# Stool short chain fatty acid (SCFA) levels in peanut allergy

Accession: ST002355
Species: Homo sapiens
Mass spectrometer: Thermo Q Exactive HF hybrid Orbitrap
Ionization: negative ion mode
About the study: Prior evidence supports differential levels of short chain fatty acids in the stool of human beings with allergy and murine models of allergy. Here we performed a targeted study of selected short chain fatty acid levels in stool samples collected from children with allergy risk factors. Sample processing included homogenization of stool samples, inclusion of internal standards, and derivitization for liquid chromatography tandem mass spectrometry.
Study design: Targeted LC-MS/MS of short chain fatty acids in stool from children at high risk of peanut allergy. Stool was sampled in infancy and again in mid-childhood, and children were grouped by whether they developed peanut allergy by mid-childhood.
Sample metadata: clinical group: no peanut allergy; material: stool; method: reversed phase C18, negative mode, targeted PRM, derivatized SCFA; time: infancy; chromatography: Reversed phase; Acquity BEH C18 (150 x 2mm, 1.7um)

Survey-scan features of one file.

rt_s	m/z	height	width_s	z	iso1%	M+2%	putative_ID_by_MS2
502	189.0412	9.3e4	4	-	-	-
502	269.1159	9.0e4	4	-	-	-
502	239.1048	8.8e4	3	-	-	-
502	257.1156	8.7e4	4	-	-	-
502	285.1106	8.6e4	2	-	-	-
502	174.0414	8.2e4	4	-	-	-
502	289.1059	8.2e4	12	-	-	-
502	153.0296	8.2e4	3	-	-	-
502	170.0465	8.1e4	3	-	-	-
502	253.0944	7.9e4	3	-	-	-
502	268.0953	7.8e4	4	-	-	-
502	256.0841	7.6e4	4	-	-	-
502	204.0520	7.5e4	4	-	-	-
502	204.0774	7.0e4	3	-	-	-
502	310.1061	6.9e4	4	-	-	-
502	286.1060	6.8e4	4	-	-	-
502	283.0949	6.5e4	4	-	-	-
502	301.1057	6.3e4	13	-	-	-
502	203.0682	6.1e4	3	-	-	-
502	156.0406	6.1e4	5	-	-	-
502	316.1166	5.6e4	4	-	-	-
502	190.0384	5.3e4	9	-	-	-
502	222.0884	8.1e6	5	1	11	1	C10H12N3O3-
502	206.0931	9.7e4	6	-	-	-
502	205.9371	8.5e4	10	-	-	-
502	448.2035	7.5e4	5	-	-	-
502	259.0686	5.5e4	5	-	-	-
503	187.0732	7.6e4	4	-	-	-
503	205.8392	1.1e5	5	-	-	-
503	197.8074	6.9e4	3	-	-	-
504	225.1685	1.5e5	4	-	-	-
504	458.1436	7.8e4	5	-	-	-
507	189.0412	8.2e4	8	-	-	-
509	280.0946	6.6e4	7	-	-	-
513	316.1978	1.9e5	5	-	-	-
515	485.1044	5.3e4	5	-	-	-
515	417.1169	8.8e5	5	-	-	-
516	418.1202	1.6e5	5	-	-	-
517	187.0733	6.2e4	5	-	-	-
518	346.1048	1.6e5	5	1	16	-
